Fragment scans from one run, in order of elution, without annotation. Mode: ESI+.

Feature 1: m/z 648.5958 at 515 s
Peak m/z,I
159.1167,21
262.2531,308
264.2675,95
265.2699,24
266.2787,22
269.2255,76
280.2633,32
282.2800,24
287.2339,111
361.2716,107
363.3076,25
409.3841,22
600.5934,23
612.6060,72
613.5613,160
630.6178,1000
631.5677,421

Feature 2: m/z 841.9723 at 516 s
Peak m/z,I
184.0731,1000
660.6564,56
661.6600,368
678.6712,101
679.6735,544
782.6149,40
782.6531,32
823.6956,47
823.7337,33
838.6821,61

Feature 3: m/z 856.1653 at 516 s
Peak m/z,I
184.0724,274
504.3430,38
505.3353,20
661.6065,27
676.6487,28
683.5883,46
684.6073,34
694.6769,50
714.6540,237
715.6567,23
807.5954,145
807.6233,23
808.5890,75
808.6221,28
819.6539,21
838.7104,63
844.6722,1000
845.6787,855
856.1663,326

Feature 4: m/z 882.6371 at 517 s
Peak m/z,I
162.9555,6
184.0743,37
320.3306,9
425.3988,6
587.4849,6
661.5982,6
683.5713,6
684.6419,7
684.6634,19
684.6862,6
699.5655,10
702.6741,35
703.6248,6
720.6736,8
807.6295,7
823.5611,114
864.7314,113
871.7025,8
879.8909,7
882.6406,1000

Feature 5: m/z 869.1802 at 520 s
Peak m/z,I
146.9818,50
184.0734,760
661.5980,34
663.6172,105
683.5950,97
684.5999,126
685.5950,318
709.6123,84
710.6172,42
807.5869,106
808.5898,115
809.5890,399
810.5948,59
833.5939,78
834.6169,70
844.6744,818
845.6761,720
866.6581,1000
867.6580,856
869.1730,687

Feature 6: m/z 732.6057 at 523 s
Peak m/z,I
184.0726,59
261.2191,10
263.2362,5
289.2509,7
339.2919,16
340.2894,20
341.2953,12
392.2912,8
393.2975,12
405.2935,7
407.3148,50
409.3308,51
433.3311,79
435.3452,104
437.3652,53
461.3604,7
489.3956,6
517.4308,5
545.4603,6
573.4877,7
591.5614,22
599.5002,107
627.5340,96
697.5830,15
715.5840,69
730.2881,6
732.6068,1000

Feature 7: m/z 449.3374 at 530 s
Peak m/z,I
59.0637,462
321.2045,160
449.3369,1000

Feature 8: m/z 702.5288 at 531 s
Peak m/z,I
155.0101,72
265.2569,49
266.2932,51
279.2785,35
282.2873,53
283.2821,40
310.3107,111
311.2467,56
313.2713,461
339.2880,1000
339.3204,72
364.2652,408
383.3087,31
390.2698,183
390.2914,36
417.3304,86
419.2610,296
419.3674,64
462.2983,209
464.3188,23
561.5216,549
577.5114,57
587.5333,57
587.5582,25
667.6230,41
684.5425,55
685.6019,302
685.6465,82

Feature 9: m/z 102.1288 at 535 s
Peak m/z,I
58.0677,38
60.0478,869
60.0834,317
74.0988,23
84.0844,18
102.1286,1000

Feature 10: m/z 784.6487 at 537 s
Peak m/z,I
184.0730,204
264.2670,180
339.2841,47
390.2816,65
395.3554,170
409.3303,53
437.3647,57
463.3830,51
487.3805,384
489.3905,333
491.4237,35
513.3808,44
517.4329,43
521.4462,45
523.4655,242
545.4585,50
551.5001,89
569.4414,42
573.4832,415
583.4677,38
586.5886,65
595.4731,38
597.4879,614
599.5026,168
601.5095,55
604.5949,301
604.6339,50
623.5028,95
643.5896,55
651.5458,38
725.5043,142
749.6345,50
766.6494,1000
767.6088,165
767.6311,55
767.6586,67

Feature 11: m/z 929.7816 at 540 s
Peak m/z,I
184.0732,58
869.6094,108
870.6851,67
871.6946,1000
929.7739,786

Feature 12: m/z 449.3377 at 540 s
Peak m/z,I
59.0626,541
147.0634,36
321.2060,142
321.2285,35
322.2057,133
368.3281,57
449.3313,1000

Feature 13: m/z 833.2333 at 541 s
Peak m/z,I
184.0727,93
355.0664,55
356.0655,43
430.0888,23
575.5073,43
689.6542,80
690.6506,141
691.6436,1000
692.6439,133
692.6910,23
833.2366,341

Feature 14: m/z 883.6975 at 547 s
Peak m/z,I
184.0730,87
711.6246,60
835.6152,118
872.7084,1000
873.7095,42
883.6977,260

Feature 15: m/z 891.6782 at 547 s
Peak m/z,I
313.2745,10
337.2738,14
504.3433,48
573.4858,39
574.4890,81
575.4995,72
576.5037,132
578.5164,11
590.4537,54
591.4895,9
592.4940,16
593.5078,10
594.5116,17
599.4960,12
600.5042,29
601.5205,40
602.5176,78
604.5378,17
617.5160,20
618.5135,40
689.6494,22
707.5005,26
750.5485,9
838.7307,13
851.6020,8
856.7409,362
872.7068,34
874.7534,122
891.6818,1000

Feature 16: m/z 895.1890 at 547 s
Peak m/z,I
146.9813,92
689.6422,241
690.6492,35
711.6255,779
712.6251,148
835.6151,1000
836.6148,346
895.1910,412

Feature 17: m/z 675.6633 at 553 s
Peak m/z,I
360.3517,208
640.6251,1000
658.6356,32
675.6633,110

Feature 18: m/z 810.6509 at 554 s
Peak m/z,I
146.9835,34
184.0733,113
239.2316,23
252.2676,29
264.2678,167
465.3950,113
493.4254,25
523.4671,77
537.4539,99
543.4656,26
551.4952,44
551.5151,33
565.4697,23
565.4943,32
577.5193,36
578.5240,101
579.5168,92
579.5591,30
600.6237,58
605.5598,23
612.5867,49
612.6104,35
614.6479,33
623.5221,43
627.5266,113
627.5475,68
630.5847,26
630.6213,444
648.6205,65
648.6497,46
751.5148,247
751.5564,40
751.5814,36
792.6697,1000
793.6341,64
793.6874,32

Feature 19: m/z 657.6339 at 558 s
Peak m/z,I
309.0379,27
359.3484,155
383.3278,22
550.3039,27
552.4963,36
592.4018,46
639.6182,1000
657.6284,78

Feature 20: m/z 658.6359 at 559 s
Peak m/z,I
360.3526,127
640.6266,1000
658.6430,292

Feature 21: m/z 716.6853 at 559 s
Peak m/z,I
59.0640,135
325.2762,21
339.2918,127
378.2756,39
378.3026,26
409.3348,20
432.3087,27
575.5024,122
601.5170,408
606.5475,41
628.5450,50
699.4897,66
714.3008,35
716.6873,1000

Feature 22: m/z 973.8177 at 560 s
Peak m/z,I
184.0748,59
872.6998,1000
873.7123,184
886.7257,66
894.6865,55
913.6266,25
970.6515,30

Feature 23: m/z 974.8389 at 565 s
Peak m/z,I
184.0740,32
264.2673,19
530.5306,12
548.5356,7
872.6997,24
873.7097,151
874.7055,9
874.7294,8
886.7380,7
887.7287,79
892.6821,18
894.6962,11
895.6802,5
974.8353,1000

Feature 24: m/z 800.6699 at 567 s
Peak m/z,I
184.0719,15
262.2552,13
264.2693,45
339.2869,37
356.3510,12
364.3535,29
395.3500,19
479.4183,16
500.4858,13
503.4106,36
503.4287,10
505.4300,16
527.3954,15
533.4658,13
547.4791,12
561.4953,11
571.4781,10
573.4702,18
573.4901,40
575.5007,48
587.5103,39
599.5100,31
601.5164,34
602.5809,26
620.5721,11
620.6058,45
629.5435,39
638.5979,13
659.5716,21
659.5967,31
685.6066,28
685.6489,15
782.6420,144
782.7331,147
783.6707,22
800.6622,1000

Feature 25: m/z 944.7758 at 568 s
Peak m/z,I
184.0725,50
601.5144,34
627.5302,30
629.5417,28
885.6193,23
886.7208,1000
909.7826,153
927.7979,38
944.7842,990

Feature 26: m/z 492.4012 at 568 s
Peak m/z,I
102.1285,1000
149.0197,29
321.2155,68
457.1730,41
475.2968,83
475.4684,42

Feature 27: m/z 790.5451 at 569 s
Peak m/z,I
184.0720,163
185.0757,26
339.2836,24
489.3909,77
490.3938,166
491.4034,269
492.4151,204
493.4209,283
494.4274,32
495.4259,44
516.4067,29
517.4236,53
518.4199,54
519.4388,315
520.4481,30
521.4564,55
545.4775,28
547.4789,131
548.4692,40
549.4761,67
549.5011,26
550.4802,25
551.4891,27
573.4912,163
574.4962,110
575.4981,202
576.5023,57
577.5131,106
601.5223,173
602.5211,280
603.5236,450
604.5463,42
605.5506,1000
755.6376,42
773.6639,117
790.5458,419

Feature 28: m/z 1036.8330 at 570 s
Peak m/z,I
264.2682,26
574.5526,113
575.5065,24
592.5638,120
610.5739,27
620.5999,28
1018.8640,1000

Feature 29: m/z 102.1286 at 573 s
Peak m/z,I
57.0745,20
58.0679,56
60.0474,884
60.0842,277
74.0981,40
102.1284,1000

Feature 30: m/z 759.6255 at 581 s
Peak m/z,I
184.0738,243
185.0718,9
339.2940,6
340.2947,36
597.6035,6
605.5225,6
605.5491,70
605.5846,9
741.7278,9
757.1549,10
759.6206,1000

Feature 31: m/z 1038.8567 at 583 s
Peak m/z,I
264.2673,7
265.2513,9
311.2599,6
313.2726,70
337.2717,9
339.2887,75
341.3056,8
373.2722,8
391.2816,8
409.2906,22
427.3028,42
429.3207,7
575.5034,15
577.5152,164
592.5519,7
594.5745,6
595.5284,23
602.5823,31
603.5334,9
604.5984,7
612.5712,7
612.5974,15
620.5898,59
622.6144,8
638.6028,46
640.6211,27
1003.8070,11
1020.8692,205
1035.5652,7
1038.8533,1000

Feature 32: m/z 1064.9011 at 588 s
Peak m/z,I
264.2662,32
602.5835,144
604.5946,26
620.5941,134
1046.8876,1000
1064.8995,329

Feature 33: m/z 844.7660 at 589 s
Peak m/z,I
184.0734,306
263.2362,31
522.4563,34
523.4603,32
544.4416,58
545.4520,193
546.4578,112
547.4695,767
548.4736,124
549.4780,153
570.4581,45
571.4644,132
572.4731,76
573.4842,1000
574.4884,59
575.4988,215
576.5010,84
577.5085,94
598.4866,75
599.4988,242
600.4996,55
601.5098,167
602.5190,106
603.5251,147
659.5944,38
809.6843,79
827.7053,492
842.0300,26

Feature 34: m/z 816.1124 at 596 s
Peak m/z,I
124.9984,24
184.0729,1000
185.0777,32
519.4328,31
577.5089,24
653.6597,21
798.7619,26

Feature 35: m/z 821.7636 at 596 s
Peak m/z,I
264.2382,41
519.4418,53
520.4412,214
521.4484,493
522.4530,813
523.4614,909
524.4641,721
525.4801,169
526.4783,121
545.4510,65
546.4589,309
547.4616,676
548.4688,955
549.4775,923
550.4803,795
551.4923,140
552.4924,99
573.4786,44
574.4874,426
575.4908,901
576.4961,1000
577.5097,426
578.5090,417
579.5302,48
602.5201,111
603.5227,268
604.5239,396
605.5364,79
606.5392,71
786.6863,114
804.6966,509
819.1010,41

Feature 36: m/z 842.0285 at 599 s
Peak m/z,I
184.0737,1000
233.1859,24
577.5190,56
599.5120,57
657.5538,40
782.6189,130
823.7190,22
825.6746,44

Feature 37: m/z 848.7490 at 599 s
Peak m/z,I
184.0755,5
262.2235,5
545.4651,12
547.4629,31
548.4726,51
549.4757,100
550.4791,120
551.4850,97
552.4988,40
553.4976,23
571.4737,9
572.4827,5
573.4798,41
574.4836,61
575.4878,106
576.4952,103
577.4974,95
578.5080,11
578.5322,5
579.5167,11
599.5006,13
600.5131,11
601.5104,38
602.5124,50
603.5142,45
604.5281,14
605.5261,9
663.6188,15
761.5925,10
813.7061,15
831.7197,112
844.7274,9
848.7484,1000

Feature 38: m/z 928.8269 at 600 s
Peak m/z,I
60.0833,6
74.0980,14
88.1126,7
102.0927,6
102.1288,205
184.0729,14
575.5084,6
599.4987,17
601.5206,13
623.4910,21
626.4929,5
827.7159,7
847.5516,7
870.7086,8
911.7365,13
925.7594,5
925.8131,5
928.8148,1000

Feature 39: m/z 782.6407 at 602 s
Peak m/z,I
184.0754,36
252.2689,5
264.2703,95
356.3484,7
508.4460,7
509.4567,7
524.4568,7
525.4764,7
553.5122,10
574.6067,10
577.5217,13
590.5853,19
590.6033,8
599.5292,7
602.5872,170
604.5964,33
620.5942,75
723.4947,27
723.5244,7
764.6319,20
782.6401,1000

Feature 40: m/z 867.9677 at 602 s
Peak m/z,I
88.1164,36
116.1388,43
123.1164,23
146.9774,20
183.1112,22
184.0707,90
269.2343,34
285.2383,31
293.2216,25
311.2437,64
523.4689,1000
524.4449,28
552.4941,29
575.5009,25
578.5091,40
579.5134,164
580.5325,30
594.5170,81
595.4628,259
596.4722,20
597.4894,76
604.5203,102
623.4822,52
623.4960,108
682.5487,97
682.6069,32
684.5745,119
684.5948,32
808.5695,71
808.5908,53
808.6034,24
832.6841,24
850.7419,48
851.7051,205
853.7023,36

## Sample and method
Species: Mus musculus
Sample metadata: strain: C57BL/6; material: sciatic nerve; time: 16 weeks of age; treatment: high-fat diet
Dataset: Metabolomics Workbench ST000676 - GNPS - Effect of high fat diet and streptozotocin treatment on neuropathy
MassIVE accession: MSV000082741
